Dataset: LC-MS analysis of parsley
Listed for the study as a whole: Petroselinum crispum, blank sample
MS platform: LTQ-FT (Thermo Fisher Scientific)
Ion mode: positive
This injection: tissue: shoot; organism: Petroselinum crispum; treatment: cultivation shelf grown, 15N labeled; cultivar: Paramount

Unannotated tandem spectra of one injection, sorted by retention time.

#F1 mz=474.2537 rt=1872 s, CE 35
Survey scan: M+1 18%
strong (>30%): 135.0765
medium (5-30%): 296.3416 266.7334 455.1495 342.2842 178.1848 430.1472 386.1029 456.4683 385.0895 312.0789 439.0972 295.0321 429.3624

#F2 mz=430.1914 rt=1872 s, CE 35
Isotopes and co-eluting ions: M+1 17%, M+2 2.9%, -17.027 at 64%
strong (>30%): 338.9387 320.8971
medium (5-30%): 338.2758 320.1924 162.9309 236.7965
weak (<5%): 411.4371 303.0667 145.0053

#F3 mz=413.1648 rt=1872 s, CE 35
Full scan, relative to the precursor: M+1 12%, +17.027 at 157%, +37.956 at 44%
strong (>30%): 395.4689 251.1260 215.0587
medium (5-30%): 394.1378 403.9135 279.0158 369.4377 394.8597 233.1386 391.2643 281.0117 404.6534 376.2602 377.1961

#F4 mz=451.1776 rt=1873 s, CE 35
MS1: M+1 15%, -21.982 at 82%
strong (>30%): 319.1328
medium (5-30%): 320.1912 289.1469 321.2158 275.0426 433.1646 361.2841 317.2697
weak (<5%): 157.1818

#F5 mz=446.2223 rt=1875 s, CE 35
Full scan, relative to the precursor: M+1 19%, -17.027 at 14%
strong (>30%): 135.0270 296.7906
medium (5-30%): 296.0736 427.2773 266.8944 428.4910
weak (<5%): 437.1065 266.1896 416.0198

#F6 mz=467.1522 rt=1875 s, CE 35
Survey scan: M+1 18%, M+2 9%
strong (>30%): 449.2947
medium (5-30%): 305.0930 335.1686 421.4301 259.0858 437.3827 423.1062 311.3403 448.3361 319.3516 431.1581 373.2094 301.0310 403.3132

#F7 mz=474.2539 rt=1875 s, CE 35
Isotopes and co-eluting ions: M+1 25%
strong (>30%): 135.0831
medium (5-30%): 367.3187 289.1622 385.2581 455.5196 429.2645 178.1461 456.2912 267.1895 294.8748 367.9868 386.2082 412.0120 342.3330

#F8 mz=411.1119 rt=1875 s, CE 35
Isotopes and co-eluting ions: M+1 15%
strong (>30%): 393.3087 367.1815 374.9339 212.9459
medium (5-30%): 230.9633 214.0205 184.9652 364.7714 281.1405 365.3716 123.0196 375.9987 389.7451 248.2390

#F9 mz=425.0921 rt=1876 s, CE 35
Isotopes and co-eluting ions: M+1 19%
strong (>30%): 262.1627 407.0881 303.1271 389.0469 406.4754
medium (5-30%): 415.8279 379.0304 231.0749 263.2545 361.3917 217.1090 395.2384 367.2432 365.2925

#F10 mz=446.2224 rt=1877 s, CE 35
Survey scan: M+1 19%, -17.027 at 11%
strong (>30%): 134.9805
medium (5-30%): 427.2182 428.7399 420.3329 267.0323 428.1016
weak (<5%): 295.0140 387.0206 283.2457

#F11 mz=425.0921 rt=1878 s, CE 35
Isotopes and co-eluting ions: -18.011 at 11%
strong (>30%): 407.1314 262.1698 406.2928 389.1285
medium (5-30%): 379.0902 263.1224 303.1076 231.2884 415.4248 248.8833 302.2887 335.1061 261.2740 416.3599

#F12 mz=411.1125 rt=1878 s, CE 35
strong (>30%): 393.1156 281.1699 367.1309
medium (5-30%): 392.3175 212.9624 403.2293 184.9798 166.9931 263.0086 231.1587 347.0221 365.1515 249.1041 214.0553

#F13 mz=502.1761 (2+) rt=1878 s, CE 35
strong (>30%): 424.8169 407.0700
medium (5-30%): 290.9785 248.7139 389.0925 231.0065 406.3214 424.1745 303.0910 272.9840 466.3936 370.9651
weak (<5%): 388.4656 260.9117

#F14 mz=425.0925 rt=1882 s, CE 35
strong (>30%): 407.1925 262.0786 406.1518
medium (5-30%): 303.1935 389.1859 231.0495 379.1969 263.0789 416.4571 411.4630 302.3353 277.0093 359.2178 233.0668

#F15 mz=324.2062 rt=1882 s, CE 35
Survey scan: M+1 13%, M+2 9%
strong (>30%): 268.1583
weak (<5%): 212.0731

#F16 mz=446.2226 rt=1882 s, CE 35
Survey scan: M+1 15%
strong (>30%): 134.9989 427.1506
medium (5-30%): 428.2283 420.4539 327.0588 437.0962 283.1440 415.9958 401.2287 386.8202 244.9874
weak (<5%): 247.1623 258.9166 423.4912

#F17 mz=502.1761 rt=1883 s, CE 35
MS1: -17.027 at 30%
strong (>30%): 424.8602 406.9904 389.0408
medium (5-30%): 230.9433 248.7867 302.9167 290.8145 420.8857 321.0464 484.2667
weak (<5%): 326.0164 480.7541 493.9206 414.4978

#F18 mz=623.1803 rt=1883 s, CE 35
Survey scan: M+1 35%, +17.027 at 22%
strong (>30%): 605.3282 411.0941 428.9993 419.1988
medium (5-30%): 578.1483 604.2505 525.3007 458.4789 610.4429 491.1718 585.1720 517.1525 402.9453 489.2480

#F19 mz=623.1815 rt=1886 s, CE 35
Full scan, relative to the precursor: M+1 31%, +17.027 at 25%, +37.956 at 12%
strong (>30%): 605.3207 604.3187 419.2778 428.7666 587.0377
medium (5-30%): 591.1464 281.1359 546.5765 424.6718 557.7387 485.0241 356.9694 572.2704 535.3537

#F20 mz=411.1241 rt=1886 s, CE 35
strong (>30%): 281.1258
medium (5-30%): 263.0236 393.2220 177.0717
weak (<5%): 375.1193 213.0553

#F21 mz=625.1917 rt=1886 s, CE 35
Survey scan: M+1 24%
strong (>30%): 463.2289 301.1073
medium (5-30%): 211.0530 462.2336 607.4125 606.5889 581.3987

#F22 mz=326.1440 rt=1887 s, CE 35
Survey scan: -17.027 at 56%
strong (>30%): 248.8611 269.1915 308.8532
medium (5-30%): 268.1909 308.0467 320.0533 270.2065
weak (<5%): 231.0590

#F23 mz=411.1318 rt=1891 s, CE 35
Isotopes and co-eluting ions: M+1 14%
strong (>30%): 281.0865
medium (5-30%): 263.1375 280.2296
weak (<5%): 177.1096 393.2030 213.0160

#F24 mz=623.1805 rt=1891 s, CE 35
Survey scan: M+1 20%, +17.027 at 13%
strong (>30%): 605.2673 419.4019 604.4420 429.1431 401.2174 335.1672 587.0109 417.5075 527.6297 555.6832 578.7372 601.0021 315.3790 549.7344

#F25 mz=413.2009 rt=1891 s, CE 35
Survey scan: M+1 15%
strong (>30%): 283.1475 395.1609 281.0085
medium (5-30%): 282.0732 265.1523 251.1245 179.1431 215.1947
weak (<5%): 377.2676

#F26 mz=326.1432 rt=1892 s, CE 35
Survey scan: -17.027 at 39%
strong (>30%): 248.8886 269.1936 308.8009
medium (5-30%): 320.0017 270.2941 308.1856
weak (<5%): 230.9242

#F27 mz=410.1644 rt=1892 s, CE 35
strong (>30%): 280.0485 213.0021 281.1658
medium (5-30%): 122.9334 374.9674 262.1281 391.2101 392.2079 263.1204 177.0945 185.1943 259.0890 195.0658
weak (<5%): 295.2378

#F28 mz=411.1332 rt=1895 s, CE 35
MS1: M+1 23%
strong (>30%): 281.1103
medium (5-30%): 263.0027 177.0655
weak (<5%): 393.2373 213.0009

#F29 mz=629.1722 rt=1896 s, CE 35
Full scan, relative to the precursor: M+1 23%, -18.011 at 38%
strong (>30%): 611.2601 593.2592
medium (5-30%): 466.2543 575.4559 467.3214 495.3066 473.1757 311.0862 251.1969 302.9391 491.2343
weak (<5%): 619.3366 605.9494 348.2650

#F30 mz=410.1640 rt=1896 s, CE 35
strong (>30%): 280.0936 213.0505 281.0735
medium (5-30%): 123.0078 391.2512 375.2281 392.2605 263.1304 262.0133 258.9272 400.8672 230.9137 167.0540 202.9070

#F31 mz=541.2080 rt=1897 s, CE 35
strong (>30%): 275.0515 523.2519 257.2013
medium (5-30%): 293.0517 505.1299

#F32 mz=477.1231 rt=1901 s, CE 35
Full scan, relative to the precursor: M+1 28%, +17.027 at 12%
strong (>30%): 228.9857 459.2080
medium (5-30%): 307.2152 193.1223 211.0535 441.2241 314.9453 465.2447 361.2447 431.1557 461.7405 387.3288 215.0938 419.3239

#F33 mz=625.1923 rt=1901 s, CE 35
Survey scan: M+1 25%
strong (>30%): 301.1371 463.1834
medium (5-30%): 462.4919 606.9776 210.9550
weak (<5%): 427.1876 581.4999

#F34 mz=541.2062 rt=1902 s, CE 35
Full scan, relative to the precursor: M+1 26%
strong (>30%): 275.0908 523.2025 257.2184
medium (5-30%): 293.1396 505.2409 281.2888 494.9758
weak (<5%): 377.2062

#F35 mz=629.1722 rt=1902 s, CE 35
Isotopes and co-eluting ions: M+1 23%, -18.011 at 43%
strong (>30%): 611.2764 610.5798 514.7505
medium (5-30%): 593.3117 560.7948 494.7788 466.2612 533.3314 452.2198 577.7827 588.9902 585.3789 504.1530
weak (<5%): 407.0637

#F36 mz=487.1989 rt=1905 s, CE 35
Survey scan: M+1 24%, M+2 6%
strong (>30%): 399.1917 381.1942
medium (5-30%): 398.4733 251.2865 283.1151
weak (<5%): 339.2482

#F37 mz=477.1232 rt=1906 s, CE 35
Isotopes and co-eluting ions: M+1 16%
strong (>30%): 229.0342 459.1630
medium (5-30%): 215.1791 467.8603 465.1239 307.1666 458.5372 329.2483 193.0688 441.1784 247.1446 361.3183 419.2225 227.1254

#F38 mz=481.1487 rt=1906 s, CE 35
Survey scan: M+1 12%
strong (>30%): 333.1646
medium (5-30%): 351.1472 463.2025 332.1770
weak (<5%): 462.4681

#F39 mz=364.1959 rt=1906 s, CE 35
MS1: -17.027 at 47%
strong (>30%): 167.0293 185.0113
medium (5-30%): 345.2599 346.2576 139.1084 347.2127 121.0603 131.0547 201.1023 329.1944 317.2451
weak (<5%): 202.1454 303.1335 318.1344

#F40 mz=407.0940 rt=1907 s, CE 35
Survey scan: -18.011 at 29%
strong (>30%): 363.1530
weak (<5%): 389.3146

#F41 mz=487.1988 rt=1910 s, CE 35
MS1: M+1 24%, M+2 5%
strong (>30%): 399.1715 381.1797
medium (5-30%): 398.3897 251.1444
weak (<5%): 339.1458

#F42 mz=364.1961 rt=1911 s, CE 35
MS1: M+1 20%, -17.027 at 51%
strong (>30%): 167.0649 185.0630
medium (5-30%): 138.9968 121.0938 346.9897 346.2326 201.1463 345.1480 311.2235 149.0267 202.1208 317.0109 131.0208 229.0705

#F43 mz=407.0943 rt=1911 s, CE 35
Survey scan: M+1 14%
strong (>30%): 363.1419
weak (<5%): 389.2495

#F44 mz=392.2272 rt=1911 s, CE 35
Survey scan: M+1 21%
strong (>30%): 348.1997 166.9868
medium (5-30%): 347.1812 148.9721 139.0364 374.1553 184.9751 121.0320
weak (<5%): 383.1022 230.1016 306.1549 337.3309 143.0187

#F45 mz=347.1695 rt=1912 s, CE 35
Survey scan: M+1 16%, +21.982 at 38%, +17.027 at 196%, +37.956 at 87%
strong (>30%): 329.0776 185.0842 311.2386 287.1961 305.1694 139.0685
medium (5-30%): 167.0443 301.2264 156.9473 127.0137 275.2232 316.9959 190.9825 293.1575

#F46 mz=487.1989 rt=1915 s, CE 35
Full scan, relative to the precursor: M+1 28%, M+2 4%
strong (>30%): 399.2224 381.2777
medium (5-30%): 251.1397 380.3564
weak (<5%): 339.1843

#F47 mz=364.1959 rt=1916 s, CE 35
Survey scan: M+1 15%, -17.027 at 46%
strong (>30%): 167.0396 184.9955
medium (5-30%): 139.1317 347.0378 121.0846 346.1313 345.1532 329.1361 311.0081 328.2183
weak (<5%): 287.0877 201.0848 149.1119 130.8894

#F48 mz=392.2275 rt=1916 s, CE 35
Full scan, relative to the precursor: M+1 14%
strong (>30%): 347.1841 348.1699 167.0875
medium (5-30%): 149.0753 139.1072 374.2438 337.3843 305.2719 121.1519 185.0614
weak (<5%): 383.4007 306.2237 143.1021 150.1198

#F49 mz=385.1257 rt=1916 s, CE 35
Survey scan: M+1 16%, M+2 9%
strong (>30%): 367.1937 341.1308
medium (5-30%): 223.1731 295.1330 375.9900 205.0961 366.3200 339.1986 323.2839 186.8966 289.0924 367.8331 258.9814 203.0189

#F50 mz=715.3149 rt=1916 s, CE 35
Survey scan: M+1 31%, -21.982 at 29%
strong (>30%): 369.2078
medium (5-30%): 697.0856 599.0261 671.1332 592.0364 653.4828 621.0184 668.2646 583.4333 547.1788 648.8609 309.0537 666.4709 560.3878

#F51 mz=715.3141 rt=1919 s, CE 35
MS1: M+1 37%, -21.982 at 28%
strong (>30%): 369.1609
medium (5-30%): 697.2731 648.8737 619.7169 300.9273 682.2646 553.2007 505.5119 585.3286 435.9433 584.4110 569.2325 427.4242 593.4168

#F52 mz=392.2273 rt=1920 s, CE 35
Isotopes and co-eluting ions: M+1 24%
strong (>30%): 166.9619 347.1545 348.1855 149.0604
medium (5-30%): 139.1023 121.1008 278.8579 185.0141 374.2690 373.3700 305.2844 230.0726
weak (<5%): 383.3792 173.0085

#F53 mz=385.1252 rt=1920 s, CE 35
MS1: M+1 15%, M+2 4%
strong (>30%): 367.1723
medium (5-30%): 223.0074 341.1255 219.1889 203.0844 288.9852 375.4481 295.0363 349.0336 265.1937 303.2709 271.1552 204.9500 338.8165

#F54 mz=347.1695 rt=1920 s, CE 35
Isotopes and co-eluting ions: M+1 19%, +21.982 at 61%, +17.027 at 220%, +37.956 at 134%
strong (>30%): 329.0326 185.0119 311.1803 287.1940 139.0202 167.0250
medium (5-30%): 157.1065 296.1935 126.9584 337.9763 305.1511 301.2687 191.0079 108.9688

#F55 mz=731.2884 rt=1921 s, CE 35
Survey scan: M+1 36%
strong (>30%): 713.3896 719.8530 683.6009
medium (5-30%): 709.3574 375.1461 703.1843 704.7307 685.5414 423.3454 554.5722 582.9360 699.2673 459.3804 687.1417

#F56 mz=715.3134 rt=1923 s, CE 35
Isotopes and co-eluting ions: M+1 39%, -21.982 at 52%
strong (>30%): 369.2238
medium (5-30%): 696.7567 670.6288 695.5596 660.1708 619.2636
weak (<5%): 532.4946 667.9464 433.4069 516.5075 584.5316 599.2427 257.2435 463.4122

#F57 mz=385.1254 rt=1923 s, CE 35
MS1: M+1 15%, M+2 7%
strong (>30%): 367.3024
medium (5-30%): 223.1989 337.1471 341.2620 353.3063 289.0533 325.0041 323.1270 375.8316 235.9604 309.0052 339.0706 205.0853 185.0649

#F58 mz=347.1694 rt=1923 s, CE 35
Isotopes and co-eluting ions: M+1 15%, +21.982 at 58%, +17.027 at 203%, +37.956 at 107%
strong (>30%): 329.1050 185.0702 287.0720 311.0940 139.1053 167.0104 157.0652
medium (5-30%): 127.0460 305.2475 173.0114 293.1909 301.2994 296.2740 108.9883

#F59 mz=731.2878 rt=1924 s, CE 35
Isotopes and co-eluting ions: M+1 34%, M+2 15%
strong (>30%): 713.1579 601.2894 555.3773
medium (5-30%): 623.5572 714.1173 695.3793 379.1653 393.3871 687.5773 471.4353 524.8274 642.4771 691.1365 228.9778

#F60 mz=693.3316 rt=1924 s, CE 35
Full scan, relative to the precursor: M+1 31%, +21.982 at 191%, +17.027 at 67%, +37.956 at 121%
strong (>30%): 649.4756 675.3464 648.4897
medium (5-30%): 465.3096 680.8709 577.3621 475.1979 429.3207 631.2556 674.4815 447.5444 629.2365 643.8498 545.4620

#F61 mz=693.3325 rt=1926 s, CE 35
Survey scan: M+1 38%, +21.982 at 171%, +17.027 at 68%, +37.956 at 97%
strong (>30%): 649.5359 675.3859
medium (5-30%): 475.2997 598.7663 648.6401 446.7756 531.2599 383.2081 674.5195 631.5222 639.0876 588.8740 629.3206 668.7718

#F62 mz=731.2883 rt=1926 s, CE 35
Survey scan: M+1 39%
strong (>30%): 713.3782 568.8238 398.7113 712.5098 393.2424 588.9585 509.2247 681.7726 385.1126 555.3594 599.1293 294.3400 593.3199 637.7147

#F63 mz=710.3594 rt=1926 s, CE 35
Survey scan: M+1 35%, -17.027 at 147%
strong (>30%): 652.6765 666.5225 578.0735 580.2747 692.5338 572.1744 691.5782 698.6854 526.3829 466.3552 595.1487 544.1782 561.5925 606.3234

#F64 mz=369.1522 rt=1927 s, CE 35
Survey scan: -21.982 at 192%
strong (>30%): 207.1275 341.2820
medium (5-30%): 351.1664 206.2075 185.0334 203.0568 350.2483 332.9669 327.1472 161.0935
weak (<5%): 346.3681 189.0953 273.0771 288.1715

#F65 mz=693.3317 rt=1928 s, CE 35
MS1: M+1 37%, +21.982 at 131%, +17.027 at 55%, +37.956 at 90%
strong (>30%): 649.6231 675.3898 648.4813
medium (5-30%): 629.4190 475.2607 674.4225 609.0896 630.7125 447.0120 357.2414 343.3720 684.1707 505.2712 490.5305

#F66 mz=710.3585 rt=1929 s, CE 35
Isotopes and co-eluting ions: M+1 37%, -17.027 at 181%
strong (>30%): 364.0770 507.1762 651.8431 701.6628 552.6472 444.1849 700.7703 506.2258 519.9182 614.5324 665.6899 384.4346 536.6983 691.6600

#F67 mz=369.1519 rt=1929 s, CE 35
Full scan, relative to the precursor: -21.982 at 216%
strong (>30%): 207.0489 341.2573
medium (5-30%): 351.1237 185.1031 206.1111 203.1279 350.3194 273.0422 333.1179 161.0731 323.0426 288.1966 189.0018
weak (<5%): 287.2501

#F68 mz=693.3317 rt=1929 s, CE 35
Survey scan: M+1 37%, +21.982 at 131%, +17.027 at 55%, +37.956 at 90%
strong (>30%): 649.6008 675.5464 676.4767
medium (5-30%): 650.5546 631.6500 475.4260 545.5339 660.7637 652.5860 445.4026 684.7551 632.2950 637.0870 447.1237

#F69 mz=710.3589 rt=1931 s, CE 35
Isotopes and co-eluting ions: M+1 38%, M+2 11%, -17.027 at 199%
strong (>30%): 670.5524 692.0750 662.2270 665.9966 698.1334 591.3200 687.3206 621.9446 603.2291 623.9794 483.0793 495.3975 457.3224 467.2349

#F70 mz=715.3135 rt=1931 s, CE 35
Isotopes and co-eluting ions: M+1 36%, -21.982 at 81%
strong (>30%): 369.2698
medium (5-30%): 370.2551 679.0164 582.7226 698.2228 697.2911 553.2820 511.2348 543.3406 668.3991 544.8963 587.2507 526.4860
weak (<5%): 706.5772

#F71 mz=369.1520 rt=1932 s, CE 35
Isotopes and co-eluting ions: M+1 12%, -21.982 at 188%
strong (>30%): 207.0534 341.2535 351.2319
medium (5-30%): 185.0280 206.0632 350.2307 203.0473 283.1923 160.9719 332.9825 360.2577
weak (<5%): 189.1178 299.2519 327.4021

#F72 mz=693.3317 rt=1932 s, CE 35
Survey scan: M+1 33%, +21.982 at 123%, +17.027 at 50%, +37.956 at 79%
strong (>30%): 649.5919 661.3644 675.5328 676.4438 650.6437
medium (5-30%): 680.9925 633.8554 596.5150 433.1347 541.8163 678.8779 227.9119 382.4296 648.9509

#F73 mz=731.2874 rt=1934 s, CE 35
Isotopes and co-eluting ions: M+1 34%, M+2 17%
strong (>30%): 716.7067 447.3741 655.4769 215.1574 702.4774 713.4453 677.6360 546.6663 696.3515 642.4274 403.2510 723.0615 547.5536 608.0787

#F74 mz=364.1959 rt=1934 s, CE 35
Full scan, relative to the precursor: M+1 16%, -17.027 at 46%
strong (>30%): 185.0416 167.0150 347.1454 168.0608
medium (5-30%): 186.0937 139.0543 346.2585 203.0634 121.1094 319.0715 329.1013 202.1999 233.0831 140.1393

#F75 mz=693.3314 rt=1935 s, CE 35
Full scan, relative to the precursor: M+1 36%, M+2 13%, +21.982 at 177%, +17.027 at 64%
strong (>30%): 649.4927 650.7329 675.5440 634.1811 676.5955
medium (5-30%): 629.9641 624.5680 368.9725 672.0425 564.3847 410.9392 461.5255 660.0833 532.1984

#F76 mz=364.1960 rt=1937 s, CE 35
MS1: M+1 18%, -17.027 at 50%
strong (>30%): 167.0628 184.9959
medium (5-30%): 139.1003 121.0923 347.1681 345.2523 346.2056 287.1774 328.1126 311.2147
weak (<5%): 355.1920 149.0481 201.1480 329.1533

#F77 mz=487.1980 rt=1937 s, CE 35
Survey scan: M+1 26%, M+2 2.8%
strong (>30%): 399.0211 381.2373 355.1751
medium (5-30%): 251.2282
weak (<5%): 339.2881

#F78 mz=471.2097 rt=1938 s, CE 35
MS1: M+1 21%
strong (>30%): 339.0608 320.8980 453.2680
medium (5-30%): 309.0842 294.7551 177.1189 290.9800 162.8981 159.0712 427.3413 222.9674 265.2632 272.7799 435.2706

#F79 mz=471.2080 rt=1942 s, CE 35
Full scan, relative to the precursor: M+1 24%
strong (>30%): 339.0099 320.9382
medium (5-30%): 291.1534 294.8161 453.4138 176.9769 308.1312 309.0871 425.0589 427.3271 162.9351 223.0452 320.1820 302.9931

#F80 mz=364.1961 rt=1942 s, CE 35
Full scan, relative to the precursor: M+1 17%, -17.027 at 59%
strong (>30%): 167.0426 185.1078
medium (5-30%): 139.1161 346.0802 345.1857 347.0341 121.0849 354.6936 355.3415 149.1006 287.1405 319.0668 311.2209 328.2131

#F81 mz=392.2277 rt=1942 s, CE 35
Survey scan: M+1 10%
strong (>30%): 167.0738 149.0306 348.2551 374.1716
medium (5-30%): 139.1152 185.0332 382.9665 150.0576 230.0970 121.0707 311.0226 361.9506 260.7577 361.1795

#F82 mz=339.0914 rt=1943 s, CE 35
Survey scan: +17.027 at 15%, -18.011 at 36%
strong (>30%): 321.1395 177.0511 320.3336
medium (5-30%): 303.2007 141.1201 159.0576 162.9365 293.1904 311.2583 230.9999
weak (<5%): 277.1355 289.1956 329.3069 308.3149

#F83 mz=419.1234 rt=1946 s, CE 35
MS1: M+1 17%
strong (>30%): 287.1305
medium (5-30%): 286.2927

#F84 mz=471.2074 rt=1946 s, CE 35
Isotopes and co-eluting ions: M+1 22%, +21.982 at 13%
strong (>30%): 338.9925 320.9502
medium (5-30%): 452.8310 290.9378 320.3168 177.0658 223.1116 309.0477 162.9724 462.4068 159.0445 427.3503 453.4414 295.2694

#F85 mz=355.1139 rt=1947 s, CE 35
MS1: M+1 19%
strong (>30%): 192.9955 337.1287 174.9984
weak (<5%): 147.0010

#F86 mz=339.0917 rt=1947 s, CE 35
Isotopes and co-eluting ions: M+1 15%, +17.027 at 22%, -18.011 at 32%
strong (>30%): 321.2267 177.0735
medium (5-30%): 303.0708 159.0496 279.1812 162.8820 231.1099 182.9744 293.0957 141.0540 316.3180 301.9506 311.1579 285.1963

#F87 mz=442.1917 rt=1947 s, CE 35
strong (>30%): 339.0262 320.9601
medium (5-30%): 338.2548 320.2809 279.2084 374.0831
weak (<5%): 424.2458 423.2172 425.2563 162.9833

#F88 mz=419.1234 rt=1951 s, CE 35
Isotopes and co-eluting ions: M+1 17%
strong (>30%): 287.1231
medium (5-30%): 286.2780

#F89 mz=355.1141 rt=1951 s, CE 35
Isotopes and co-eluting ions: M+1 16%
strong (>30%): 193.1071 337.2655
medium (5-30%): 175.0764

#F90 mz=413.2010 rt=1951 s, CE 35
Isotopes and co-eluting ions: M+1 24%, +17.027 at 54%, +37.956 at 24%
strong (>30%): 395.1682 251.0924
medium (5-30%): 283.0526 377.2019 337.0341 367.1650 353.1209 257.0889 232.9565 313.1024 400.7907 280.7133 404.4234 359.2344

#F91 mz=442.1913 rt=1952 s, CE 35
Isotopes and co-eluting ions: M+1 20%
strong (>30%): 338.9736 320.8988
medium (5-30%): 425.2762 338.1504 279.2562 424.2694
weak (<5%): 320.1992 162.9620
